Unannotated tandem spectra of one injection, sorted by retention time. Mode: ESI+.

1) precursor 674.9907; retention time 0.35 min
381.0717 34
399.0773 26
422.9719 86
440.9788 29
507.0777 77
527.2200 26
548.9775 100
549.1246 88
566.9907 33
674.9856 78

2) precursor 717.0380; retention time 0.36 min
465.0169 47
481.2601 33
502.9873 26
527.2169 52
548.9781 25
549.1216 31
569.2209 34
591.0270 71
656.9445 23
717.0302 100

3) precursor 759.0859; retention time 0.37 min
377.0315 35
453.0139 28
512.9951 29
513.0750 27
523.2402 22
556.9614 22
611.2504 78
623.2496 100
698.9012 22
759.0783 38

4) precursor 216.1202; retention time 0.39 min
135.0014 1
154.0654 1
157.0268 2
172.0930 10
180.0783 3
198.0897 16
216.1194 100

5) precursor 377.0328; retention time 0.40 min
156.9626 5
213.0256 100
295.0293 43
377.0336 34

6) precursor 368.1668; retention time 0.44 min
128.9524 57
167.0522 40
204.0622 36
222.0495 28
224.1005 47
286.9224 64
286.9394 32
296.1328 100
309.1148 49
327.0749 34

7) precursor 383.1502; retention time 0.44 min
239.0862 5
301.1400 100
311.1176 4
383.1453 40

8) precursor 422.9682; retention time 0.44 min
104.9916 30
179.0665 7
186.9934 52
258.9582 11
340.9648 7
341.0149 5
362.9816 10
363.1826 25
405.2018 5
422.9644 100

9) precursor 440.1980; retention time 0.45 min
114.0897 2
128.9531 2
167.0516 5
251.0874 14
356.1595 5
358.1517 6
368.1672 2
380.1693 7
411.1682 5
440.1961 100

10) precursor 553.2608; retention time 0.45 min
220.9683 4
263.0162 19
302.9720 20
345.0219 25
352.1429 6
427.0311 4
436.1790 10
466.9761 6
509.0270 11
553.2555 100

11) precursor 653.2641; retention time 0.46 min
267.1543 12
409.1631 12
593.2279 3
593.3345 7
623.2425 24
653.2583 100

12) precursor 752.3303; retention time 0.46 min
409.1561 4
752.3320 100

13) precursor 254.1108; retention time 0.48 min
105.0354 2
181.0910 3
194.1145 5
195.0718 2
224.1057 3
237.1082 2
237.1468 2
237.1664 5
238.1406 3
254.1116 100

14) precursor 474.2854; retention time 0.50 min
88.0758 7
88.1126 100
474.2859 73

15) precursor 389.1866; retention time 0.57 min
105.0696 74
106.0731 38
107.0755 9
121.0621 4
122.0700 3
389.1852 100

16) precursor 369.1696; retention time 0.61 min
105.0693 83
119.0506 11
121.0671 7
128.9560 7
157.0985 6
203.1056 5
308.9586 5
327.0794 7
351.2191 5
369.1700 100

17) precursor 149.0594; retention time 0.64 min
50.0177 4
51.0247 9
53.0405 8
65.0405 24
77.0395 60
93.0343 5
105.0337 77
121.0276 29
149.0588 100

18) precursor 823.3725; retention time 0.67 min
409.1607 26
437.1923 100
823.3696 25

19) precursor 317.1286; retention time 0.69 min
98.9757 11
105.0332 10
130.0847 18
149.0587 48
150.0616 43
151.0642 45
172.9397 8
214.9533 11
256.9625 100
274.9749 24

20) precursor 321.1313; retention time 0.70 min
105.0322 4
134.1071 1
149.0581 14
199.0928 5
200.9704 2
218.9790 1
260.9522 1
262.9811 1
303.1434 1
321.1306 100

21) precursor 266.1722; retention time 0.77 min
149.0224 24
150.0253 39
165.0051 5
192.0748 5
192.9625 4
228.2284 6
249.1327 6
249.1759 9
249.1951 3
266.1723 100

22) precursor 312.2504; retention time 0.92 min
91.0551 33
133.0980 8
144.0630 20
149.0226 55
183.1020 8
205.0871 15
267.2148 17
268.2245 11
295.1900 6
312.2468 100

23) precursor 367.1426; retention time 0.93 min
88.1124 22
89.1153 7
230.2474 1
367.1432 100

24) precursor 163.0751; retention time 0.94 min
51.0259 7
53.0403 8
77.0397 57
105.0330 100
163.0747 54

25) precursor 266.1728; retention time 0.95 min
98.9743 4
149.0214 50
150.0247 37
206.0900 3
249.1907 5
266.1717 100

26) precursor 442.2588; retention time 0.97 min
83.0866 16
88.1128 9
100.1129 81
230.2432 9
327.2886 4
382.3076 11
407.2475 51
442.2600 100

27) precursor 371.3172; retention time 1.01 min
57.0750 8
59.0627 22
111.0419 18
129.0536 72
147.0635 18
212.2373 14
241.1786 16
259.1903 22
268.2603 32
371.3204 100

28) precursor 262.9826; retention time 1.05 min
82.9968 11
101.0080 30
104.9912 87
143.0169 8
143.0535 31
161.0628 14
180.9771 16
203.1135 25
204.9394 8
262.9806 100

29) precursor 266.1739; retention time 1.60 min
117.0722 2
149.0221 30
150.0260 31
164.9526 2
165.0042 4
205.9729 2
224.1035 3
224.9851 1
249.1836 2
266.1720 100

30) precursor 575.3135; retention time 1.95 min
59.0626 18
59.0841 1
104.1087 2
149.0208 2
184.0724 14
297.2433 2
496.9084 1
517.3755 3
532.3405 2
575.3121 100

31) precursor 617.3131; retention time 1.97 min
104.1064 5
473.2636 44
532.3375 100
617.3150 63

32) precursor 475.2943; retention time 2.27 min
251.0478 55
295.1953 90
307.1085 94
313.2050 44
363.1734 100
373.2570 18
414.9565 24
417.1836 10
419.2320 52
457.3267 10

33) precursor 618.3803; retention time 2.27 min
88.1119 16
88.1181 4
104.1043 1
163.0153 5
533.3398 8
618.3808 100

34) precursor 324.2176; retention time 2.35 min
59.0493 4
149.0213 100
205.0850 40
279.1576 79
324.2154 95

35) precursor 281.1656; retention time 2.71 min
121.0284 7
123.0317 4
149.0222 57
150.0258 71
151.0275 100
206.0878 11
207.0918 14
281.1656 13

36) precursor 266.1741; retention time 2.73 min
121.0298 4
122.0347 3
149.0221 38
150.0247 43
164.9548 3
165.0024 4
192.9591 3
206.0805 2
231.1614 2
266.1720 100

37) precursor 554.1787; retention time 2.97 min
207.0302 8
223.0628 31
266.9981 17
281.0502 21
297.0820 8
355.0694 72
371.1011 100
519.1404 5
537.1501 7
554.1766 15

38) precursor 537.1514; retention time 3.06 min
223.0648 22
266.9974 34
281.0517 37
282.0520 23
355.0689 100
371.1010 100
390.8835 16
454.9510 21
476.9965 25
504.1041 17

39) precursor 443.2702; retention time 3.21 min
309.2091 96
323.2242 5
327.2210 34
383.2473 15
443.2677 100

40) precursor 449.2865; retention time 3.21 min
104.9920 13
309.2086 5
315.2300 4
367.2799 100
389.2623 19
449.2817 38

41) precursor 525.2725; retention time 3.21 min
213.0046 5
391.2140 16
405.2256 6
465.2496 100
525.2708 29

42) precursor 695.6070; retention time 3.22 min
309.2118 4
327.2241 4
351.3081 100
580.5370 9
635.4842 7
695.6006 18

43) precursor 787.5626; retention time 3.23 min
309.2103 22
327.2206 7
383.2464 11
401.2568 5
443.2676 100
635.4932 10
653.5031 8
695.5095 13
727.5391 39
787.5621 95

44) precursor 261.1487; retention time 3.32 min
98.9752 100
99.9784 29
140.0015 35
140.9610 6
141.0033 20
158.9956 14
159.0315 20
159.9996 10
160.0362 22
201.0609 11

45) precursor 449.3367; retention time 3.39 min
59.0620 76
367.2823 15
389.2607 5
449.3422 100

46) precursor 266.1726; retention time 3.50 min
122.0308 2
149.0221 39
150.0267 42
164.9536 3
181.0127 2
183.0139 2
192.9611 4
206.0898 2
224.0862 3
266.1730 100

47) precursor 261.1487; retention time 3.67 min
98.9750 100
99.9794 25
139.9998 29
141.0029 18
159.0017 11
159.0315 22
159.9999 14
160.0361 30
178.0448 6
201.0625 7

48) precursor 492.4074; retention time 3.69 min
102.1275 100
149.0218 9
251.0453 15
307.1088 14
363.1728 30
419.2330 22
475.2967 42
492.4030 26

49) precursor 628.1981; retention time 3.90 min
223.0628 23
266.9987 17
281.0502 18
297.0834 7
341.0173 16
355.0699 91
371.1015 100
429.0890 13
445.1196 26
628.1962 49

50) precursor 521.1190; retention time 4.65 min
207.0317 30
223.0624 75
225.0428 13
281.0504 100
297.0817 13
299.0607 32
400.9842 12
415.0374 11
503.1073 23
521.1187 46

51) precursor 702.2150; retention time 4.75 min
223.0627 16
266.9985 11
281.0505 18
341.0178 26
355.0698 67
371.1009 69
429.0887 47
445.1201 46
667.1765 14
702.2139 100

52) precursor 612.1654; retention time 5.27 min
207.0314 10
223.0629 29
266.9983 6
281.0506 100
297.0819 67
299.0612 31
355.0700 81
373.0812 9
595.1370 24
612.1639 55

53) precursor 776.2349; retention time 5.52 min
223.0630 8
281.0513 18
341.0186 16
355.0706 49
371.1020 51
429.0897 25
445.1213 28
503.1089 17
741.1983 16
776.2352 100

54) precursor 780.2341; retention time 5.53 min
283.0486 7
357.0692 13
358.0681 7
359.0630 8
372.1002 8
373.1015 17
374.0977 8
447.1194 10
745.1936 13
780.2319 100

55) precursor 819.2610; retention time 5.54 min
59.0632 14
60.0583 1
60.0689 1
60.0795 1
654.5192 1
712.3042 1
759.7204 1
819.2585 100

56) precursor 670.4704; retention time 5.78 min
105.0700 12
413.3236 5
547.3572 5
653.4444 100
670.4703 52

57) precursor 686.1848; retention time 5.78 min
223.0623 12
266.9980 14
281.0511 19
297.0819 10
341.0173 13
355.0699 100
371.1016 69
429.0869 13
445.1211 8
686.1833 98

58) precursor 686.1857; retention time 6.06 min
223.0627 13
266.9987 12
281.0506 19
297.0825 10
299.0612 4
355.0701 100
371.1016 85
373.0817 5
429.0892 11
686.1848 82

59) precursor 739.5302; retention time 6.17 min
556.5062 65
680.4990 100

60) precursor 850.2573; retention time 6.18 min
223.0627 5
281.0506 11
341.0173 11
355.0699 50
371.1008 37
429.0889 19
445.1203 23
503.1080 6
815.2148 17
850.2538 100

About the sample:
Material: lipid standards
Run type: standard
Data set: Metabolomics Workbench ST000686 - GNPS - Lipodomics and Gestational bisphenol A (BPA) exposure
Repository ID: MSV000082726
